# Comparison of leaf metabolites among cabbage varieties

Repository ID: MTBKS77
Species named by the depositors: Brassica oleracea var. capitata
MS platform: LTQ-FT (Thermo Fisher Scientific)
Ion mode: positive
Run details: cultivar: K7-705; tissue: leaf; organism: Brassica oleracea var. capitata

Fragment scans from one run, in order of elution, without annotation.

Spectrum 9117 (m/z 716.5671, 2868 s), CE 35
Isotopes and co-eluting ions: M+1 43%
358.255/61%, 368.312/43%, 405.380/73%, 429.129/93%, 461.540/53%
489.595/43%, 504.583/64%, 505.391/61%, 518.544/55%, 554.416/37%
573.309/33%, 588.720/81%, 593.455/73%, 603.605/100%

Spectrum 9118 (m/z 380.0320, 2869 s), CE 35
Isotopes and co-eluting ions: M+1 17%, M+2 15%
311.940/100%

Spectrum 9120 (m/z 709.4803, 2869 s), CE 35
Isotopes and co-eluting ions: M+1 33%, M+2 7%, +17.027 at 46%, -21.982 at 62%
327.407/6%, 347.160/6%, 354.355/4%, 410.327/5%, 411.288/5%
471.140/4%, 541.400/4%, 547.660/5%, 596.877/14%, 597.539/100%
610.658/5%, 611.594/14%, 620.479/4%, 691.742/13%

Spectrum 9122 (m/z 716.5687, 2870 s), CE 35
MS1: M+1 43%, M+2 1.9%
294.283/20%, 336.140/50%, 404.258/26%, 466.369/20%, 503.238/63%
508.442/30%, 532.973/16%, 554.220/100%, 575.538/48%, 618.450/21%
673.345/54%, 685.481/20%, 697.314/19%, 698.307/26%

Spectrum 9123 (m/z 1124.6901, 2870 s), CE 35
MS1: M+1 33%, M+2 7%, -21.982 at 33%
864.659/2%, 899.536/1%, 949.545/1%, 994.813/4%, 995.654/7%
1038.567/4%, 1062.702/2%, 1065.671/29%, 1066.641/100%, 1067.694/2%
1078.430/1%, 1096.749/3%, 1105.967/8%, 1106.666/21%

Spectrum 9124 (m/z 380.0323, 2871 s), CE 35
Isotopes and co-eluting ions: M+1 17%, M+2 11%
311.934/100%

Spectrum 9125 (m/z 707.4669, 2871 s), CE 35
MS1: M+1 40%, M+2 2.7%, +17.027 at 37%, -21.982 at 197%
254.890/3%, 267.126/3%, 350.098/3%, 397.779/3%, 429.118/8%
503.158/6%, 520.580/3%, 521.664/5%, 573.500/9%, 595.462/100%
613.394/7%, 616.561/4%, 689.320/10%, 690.435/4%

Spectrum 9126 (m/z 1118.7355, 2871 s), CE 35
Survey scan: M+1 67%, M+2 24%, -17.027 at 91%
749.364/26%, 764.382/27%, 799.545/25%, 835.481/24%, 868.087/41%
877.470/32%, 941.663/35%, 956.886/27%, 1046.479/32%, 1075.625/100%
1089.468/29%, 1090.409/42%, 1091.513/98%, 1101.728/34%

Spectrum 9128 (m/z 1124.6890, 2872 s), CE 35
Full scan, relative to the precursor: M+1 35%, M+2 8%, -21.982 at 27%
863.397/2%, 864.537/2%, 994.598/5%, 995.703/7%, 1037.595/2%
1038.599/3%, 1062.720/2%, 1065.631/69%, 1066.621/100%, 1067.635/2%
1095.569/2%, 1096.594/3%, 1105.677/16%, 1106.656/23%

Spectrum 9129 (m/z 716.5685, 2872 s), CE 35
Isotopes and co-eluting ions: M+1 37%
378.262/28%, 431.491/8%, 465.294/100%, 492.264/20%, 504.188/14%
536.778/40%, 554.262/25%, 565.139/11%, 573.306/14%, 574.548/10%
591.322/10%, 632.412/13%, 673.838/33%

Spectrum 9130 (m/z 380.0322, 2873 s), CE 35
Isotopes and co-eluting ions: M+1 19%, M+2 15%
311.944/100%

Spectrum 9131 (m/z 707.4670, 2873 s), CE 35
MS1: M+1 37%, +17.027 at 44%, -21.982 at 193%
305.244/2%, 323.047/3%, 391.404/2%, 416.493/2%, 443.429/3%
447.101/2%, 498.246/2%, 531.582/3%, 553.412/3%, 573.506/3%
595.489/100%, 609.317/5%, 613.406/11%, 689.535/2%

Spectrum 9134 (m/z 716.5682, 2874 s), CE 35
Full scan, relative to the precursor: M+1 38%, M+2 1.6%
307.332/13%, 356.291/8%, 361.376/18%, 406.296/19%, 465.149/25%
470.756/19%, 496.582/5%, 536.794/11%, 554.311/100%, 618.024/9%

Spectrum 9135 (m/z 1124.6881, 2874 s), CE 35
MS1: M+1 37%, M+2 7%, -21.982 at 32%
864.488/2%, 899.538/1%, 949.661/1%, 994.608/3%, 995.584/8%
1037.688/1%, 1038.665/4%, 1062.707/2%, 1065.867/45%, 1066.674/100%
1067.641/3%, 1096.672/4%, 1105.751/9%, 1106.638/28%

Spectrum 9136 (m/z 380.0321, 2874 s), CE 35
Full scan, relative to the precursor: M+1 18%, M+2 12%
311.941/100%

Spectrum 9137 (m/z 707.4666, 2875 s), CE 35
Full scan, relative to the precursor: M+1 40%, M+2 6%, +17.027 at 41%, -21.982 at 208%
309.082/2%, 329.200/2%, 367.247/2%, 447.314/3%, 451.199/2%
469.287/3%, 485.460/4%, 521.474/2%, 573.475/4%, 589.409/2%
595.568/100%, 609.424/2%, 675.514/2%, 688.978/2%

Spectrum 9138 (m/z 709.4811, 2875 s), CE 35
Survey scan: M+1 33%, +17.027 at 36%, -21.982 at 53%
435.015/2%, 452.952/2%, 454.770/1%, 537.705/1%, 575.544/3%
587.280/1%, 595.396/2%, 596.771/29%, 597.484/100%, 611.423/5%
614.575/2%, 638.385/2%, 649.187/2%, 691.466/4%

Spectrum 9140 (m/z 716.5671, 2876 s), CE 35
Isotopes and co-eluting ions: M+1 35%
293.802/19%, 421.013/55%, 429.481/36%, 437.420/45%, 491.122/32%
492.481/100%, 554.105/61%, 554.748/47%, 564.457/24%, 573.575/36%
575.537/22%, 589.653/31%, 604.486/28%, 685.148/28%

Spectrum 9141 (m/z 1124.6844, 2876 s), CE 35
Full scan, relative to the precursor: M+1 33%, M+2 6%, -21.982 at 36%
863.447/2%, 864.558/2%, 994.767/6%, 995.669/6%, 1037.651/2%
1038.617/4%, 1062.718/2%, 1065.651/75%, 1066.592/100%, 1067.458/2%
1095.632/3%, 1096.697/3%, 1105.644/17%, 1106.598/26%

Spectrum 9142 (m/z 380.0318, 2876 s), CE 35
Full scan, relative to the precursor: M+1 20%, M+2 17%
311.880/100%

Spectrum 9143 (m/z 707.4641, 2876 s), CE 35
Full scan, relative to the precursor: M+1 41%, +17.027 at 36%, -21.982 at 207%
265.093/3%, 350.406/5%, 391.300/3%, 397.474/3%, 425.183/3%
507.248/2%, 540.159/3%, 573.286/3%, 576.476/3%, 591.191/2%
595.393/100%, 609.518/8%, 689.724/5%, 690.442/3%

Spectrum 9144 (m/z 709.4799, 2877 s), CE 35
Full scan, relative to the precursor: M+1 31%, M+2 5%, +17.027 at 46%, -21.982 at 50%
367.283/2%, 423.691/2%, 453.338/2%, 523.501/2%, 541.575/2%
561.354/2%, 575.449/3%, 595.454/2%, 596.643/13%, 597.437/100%
611.282/3%, 615.536/5%, 638.500/2%, 691.624/2%

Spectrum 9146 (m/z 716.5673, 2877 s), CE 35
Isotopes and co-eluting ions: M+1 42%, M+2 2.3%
465.279/11%, 478.794/24%, 491.246/20%, 492.417/62%, 536.540/20%
554.271/95%, 575.630/7%, 604.670/24%, 618.082/10%, 688.781/8%
698.802/100%

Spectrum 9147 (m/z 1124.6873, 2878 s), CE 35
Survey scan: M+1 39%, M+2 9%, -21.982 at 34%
863.394/2%, 864.549/3%, 898.500/2%, 994.525/5%, 995.562/7%
1037.835/2%, 1038.652/3%, 1065.599/58%, 1066.610/100%, 1067.625/2%
1095.599/2%, 1096.600/4%, 1105.652/12%, 1106.617/26%

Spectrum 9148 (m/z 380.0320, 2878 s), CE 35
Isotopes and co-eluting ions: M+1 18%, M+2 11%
311.929/100%

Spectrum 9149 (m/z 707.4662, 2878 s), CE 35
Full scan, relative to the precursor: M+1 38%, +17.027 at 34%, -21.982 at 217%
341.151/6%, 351.096/2%, 387.003/2%, 475.486/4%, 503.448/4%
521.709/4%, 545.401/2%, 595.424/100%, 604.385/3%, 609.361/7%
613.495/3%, 617.478/3%, 627.256/5%, 689.434/3%

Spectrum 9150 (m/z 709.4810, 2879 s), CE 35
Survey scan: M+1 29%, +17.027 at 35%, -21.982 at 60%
413.106/4%, 429.252/6%, 471.208/4%, 510.500/4%, 523.218/4%
575.485/4%, 579.508/6%, 596.289/14%, 597.504/100%, 611.401/11%
616.122/7%, 629.293/6%, 639.588/4%, 691.394/13%

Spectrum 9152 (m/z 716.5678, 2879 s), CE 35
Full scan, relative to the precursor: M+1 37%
281.326/4%, 378.339/8%, 429.040/5%, 464.989/8%, 490.999/5%
492.141/21%, 495.822/6%, 536.584/9%, 554.242/26%, 559.376/5%
573.523/100%, 604.239/29%, 618.518/26%, 700.356/4%

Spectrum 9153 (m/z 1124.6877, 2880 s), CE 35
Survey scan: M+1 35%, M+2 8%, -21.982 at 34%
864.587/2%, 899.605/1%, 994.615/4%, 995.592/7%, 1037.717/2%
1038.686/4%, 1062.764/2%, 1065.646/51%, 1066.598/100%, 1067.575/2%
1095.588/1%, 1096.669/5%, 1105.820/15%, 1106.688/24%

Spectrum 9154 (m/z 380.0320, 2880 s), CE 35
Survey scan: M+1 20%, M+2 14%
311.920/100%

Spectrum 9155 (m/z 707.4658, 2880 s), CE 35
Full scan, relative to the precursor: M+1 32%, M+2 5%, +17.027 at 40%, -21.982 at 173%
232.296/1%, 317.263/1%, 351.380/1%, 447.445/2%, 469.247/2%
503.484/2%, 521.676/1%, 525.486/1%, 595.531/100%, 609.502/6%
613.388/3%, 671.277/1%, 679.231/2%, 689.538/11%

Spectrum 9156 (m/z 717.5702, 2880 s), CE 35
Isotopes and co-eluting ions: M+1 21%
238.033/98%, 457.275/47%, 466.392/40%, 467.232/100%, 477.420/59%
491.556/43%, 493.448/71%, 555.479/90%, 574.493/57%, 599.293/67%
605.498/99%, 607.398/48%, 619.395/99%, 671.389/65%

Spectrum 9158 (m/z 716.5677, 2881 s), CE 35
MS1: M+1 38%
376.689/13%, 465.778/29%, 491.334/80%, 492.256/47%, 503.402/18%
504.997/18%, 544.875/15%, 554.721/100%, 561.354/28%, 572.269/19%
573.324/21%, 618.207/52%, 685.457/16%, 698.095/47%

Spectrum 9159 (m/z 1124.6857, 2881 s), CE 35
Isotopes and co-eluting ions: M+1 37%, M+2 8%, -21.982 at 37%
863.512/2%, 864.584/2%, 994.571/5%, 995.631/7%, 1037.748/3%
1038.621/4%, 1062.715/2%, 1065.630/70%, 1066.615/100%, 1067.551/2%
1095.596/2%, 1096.740/3%, 1105.637/16%, 1106.633/25%

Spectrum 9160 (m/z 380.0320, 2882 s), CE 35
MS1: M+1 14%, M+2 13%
311.883/100%

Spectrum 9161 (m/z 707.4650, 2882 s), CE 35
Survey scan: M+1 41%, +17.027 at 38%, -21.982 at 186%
341.658/1%, 369.379/1%, 451.354/2%, 469.525/2%, 503.768/3%
521.558/2%, 537.514/2%, 559.308/2%, 573.030/2%, 573.663/2%
595.432/100%, 609.387/4%, 613.559/6%

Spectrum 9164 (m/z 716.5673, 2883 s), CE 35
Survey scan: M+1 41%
406.287/6%, 444.406/11%, 465.351/9%, 466.476/9%, 491.678/37%
492.364/67%, 508.420/19%, 554.596/22%, 573.472/100%, 575.524/16%
618.163/14%, 696.259/10%, 697.539/7%, 699.532/16%

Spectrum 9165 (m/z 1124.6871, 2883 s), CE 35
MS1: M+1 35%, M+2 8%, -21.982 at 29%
863.675/2%, 864.683/2%, 898.601/2%, 994.529/7%, 995.686/7%
1037.679/3%, 1038.652/4%, 1065.708/100%, 1066.630/94%, 1067.554/1%
1095.671/4%, 1096.715/3%, 1105.627/22%, 1106.599/23%

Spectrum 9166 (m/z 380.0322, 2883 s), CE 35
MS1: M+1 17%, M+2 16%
311.963/100%

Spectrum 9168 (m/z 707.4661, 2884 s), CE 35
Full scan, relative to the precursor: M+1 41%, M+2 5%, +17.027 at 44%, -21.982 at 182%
469.391/10%, 475.803/5%, 503.588/4%, 511.968/4%, 521.578/6%
525.490/4%, 559.281/3%, 573.493/9%, 577.311/3%, 595.428/100%
609.400/20%, 613.672/7%, 633.348/3%, 689.473/7%

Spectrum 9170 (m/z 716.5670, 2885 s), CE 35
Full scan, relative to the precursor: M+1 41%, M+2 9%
322.327/21%, 386.182/10%, 437.318/14%, 465.017/18%, 474.372/8%
491.473/52%, 492.554/100%, 520.379/10%, 536.717/16%, 554.652/29%
573.455/7%, 604.469/37%, 605.479/12%, 608.518/8%

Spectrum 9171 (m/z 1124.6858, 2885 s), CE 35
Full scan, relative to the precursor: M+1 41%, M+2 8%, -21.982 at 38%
863.511/3%, 864.438/2%, 898.507/2%, 994.573/8%, 995.560/7%
1037.667/3%, 1038.603/4%, 1065.688/100%, 1066.620/91%, 1067.585/2%
1095.659/3%, 1096.640/3%, 1105.660/21%, 1106.638/22%

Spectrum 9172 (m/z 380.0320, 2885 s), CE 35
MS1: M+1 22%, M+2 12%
311.006/3%, 311.970/100%

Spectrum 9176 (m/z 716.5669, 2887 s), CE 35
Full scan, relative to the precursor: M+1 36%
459.080/22%, 466.377/17%, 491.292/22%, 491.963/21%, 493.237/36%
554.917/96%, 557.408/46%, 562.593/21%, 573.439/100%, 575.565/31%
604.336/32%, 604.990/20%, 656.363/33%, 688.798/19%

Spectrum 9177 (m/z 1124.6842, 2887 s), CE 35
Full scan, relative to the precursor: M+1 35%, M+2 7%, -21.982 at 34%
863.452/2%, 864.568/2%, 898.582/2%, 994.618/6%, 995.709/7%
1037.661/3%, 1038.639/4%, 1065.787/100%, 1066.659/87%, 1067.684/2%
1095.650/3%, 1096.660/4%, 1105.645/19%, 1106.618/25%

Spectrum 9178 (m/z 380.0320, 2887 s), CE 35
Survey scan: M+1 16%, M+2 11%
310.847/2%, 311.940/100%

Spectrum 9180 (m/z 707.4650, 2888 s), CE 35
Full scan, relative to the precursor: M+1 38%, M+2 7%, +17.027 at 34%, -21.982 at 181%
315.269/3%, 508.104/2%, 521.460/7%, 523.286/2%, 524.119/2%
595.496/100%, 596.101/2%, 605.421/4%, 609.485/6%, 613.447/7%
627.724/3%, 675.612/3%, 689.503/3%, 693.732/2%

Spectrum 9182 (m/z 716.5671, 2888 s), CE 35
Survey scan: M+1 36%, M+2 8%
428.023/43%, 431.471/41%, 434.820/21%, 491.232/39%, 492.358/100%
508.830/36%, 536.266/25%, 573.302/53%, 597.543/33%, 602.353/38%
604.280/46%, 646.803/67%, 673.707/23%, 699.150/23%

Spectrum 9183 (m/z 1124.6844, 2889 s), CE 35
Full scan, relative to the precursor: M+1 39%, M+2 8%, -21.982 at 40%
863.638/2%, 864.492/2%, 898.519/2%, 994.613/6%, 995.581/7%
1037.697/2%, 1038.645/3%, 1065.667/76%, 1066.617/100%, 1067.664/2%
1095.667/3%, 1096.646/4%, 1105.631/17%, 1106.625/24%

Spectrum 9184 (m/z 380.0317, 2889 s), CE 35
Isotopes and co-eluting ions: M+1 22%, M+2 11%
311.957/100%

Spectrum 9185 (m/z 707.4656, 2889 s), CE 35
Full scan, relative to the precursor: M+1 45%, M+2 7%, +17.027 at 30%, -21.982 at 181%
215.118/4%, 315.115/2%, 381.404/4%, 385.241/4%, 433.279/4%
451.287/3%, 461.516/3%, 498.952/4%, 521.539/7%, 587.605/3%
595.552/100%, 609.520/12%, 613.597/6%, 689.280/4%

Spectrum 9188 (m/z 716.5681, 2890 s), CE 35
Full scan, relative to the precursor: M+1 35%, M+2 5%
206.146/43%, 457.344/32%, 479.977/19%, 491.166/18%, 573.129/100%
592.539/28%, 604.015/17%, 604.638/45%, 605.258/30%, 618.446/17%
645.152/39%, 648.885/34%, 684.544/20%, 689.521/32%

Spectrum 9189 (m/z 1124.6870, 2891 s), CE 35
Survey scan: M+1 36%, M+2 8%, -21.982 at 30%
863.403/2%, 864.579/2%, 898.582/2%, 994.591/7%, 995.593/7%
1037.607/3%, 1038.690/4%, 1062.798/2%, 1065.665/77%, 1066.605/100%
1095.639/2%, 1096.619/3%, 1105.650/17%, 1106.601/24%

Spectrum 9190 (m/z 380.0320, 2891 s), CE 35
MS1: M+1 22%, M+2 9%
311.924/100%

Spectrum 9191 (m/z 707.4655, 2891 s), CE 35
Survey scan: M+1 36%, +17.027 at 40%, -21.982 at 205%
236.094/2%, 419.844/2%, 451.147/4%, 509.517/2%, 521.480/4%
539.488/8%, 573.640/3%, 595.483/100%, 609.451/2%, 611.428/2%
613.729/3%, 631.224/2%, 675.716/3%, 690.151/2%

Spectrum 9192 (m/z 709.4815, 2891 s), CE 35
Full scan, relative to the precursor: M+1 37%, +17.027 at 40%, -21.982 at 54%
327.310/5%, 352.280/6%, 366.153/6%, 411.101/4%, 452.947/10%
471.232/4%, 500.195/5%, 538.404/5%, 575.507/5%, 596.592/20%
597.506/100%, 611.305/4%, 618.486/5%, 690.839/12%

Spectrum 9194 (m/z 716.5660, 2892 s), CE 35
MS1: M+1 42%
333.243/26%, 357.020/23%, 381.447/30%, 408.045/6%, 466.366/84%
491.441/62%, 535.502/59%, 536.718/71%, 554.426/81%, 573.588/100%
574.682/27%, 585.831/26%, 599.093/62%, 699.340/12%

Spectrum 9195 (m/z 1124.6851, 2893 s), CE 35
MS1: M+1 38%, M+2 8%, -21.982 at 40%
863.443/3%, 899.587/2%, 994.555/6%, 995.709/8%, 1037.672/2%
1038.699/5%, 1062.631/2%, 1065.636/82%, 1066.604/100%, 1067.616/2%
1095.636/3%, 1096.671/3%, 1105.652/19%, 1106.670/26%

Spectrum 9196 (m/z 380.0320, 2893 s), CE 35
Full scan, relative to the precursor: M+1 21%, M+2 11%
311.959/100%

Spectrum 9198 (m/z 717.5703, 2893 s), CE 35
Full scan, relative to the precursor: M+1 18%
490.150/25%, 534.992/26%, 537.398/25%, 553.935/47%, 588.059/35%
599.588/30%, 605.495/100%, 619.596/67%, 624.415/25%, 672.345/42%
685.163/36%, 690.657/58%, 698.990/55%, 701.977/62%
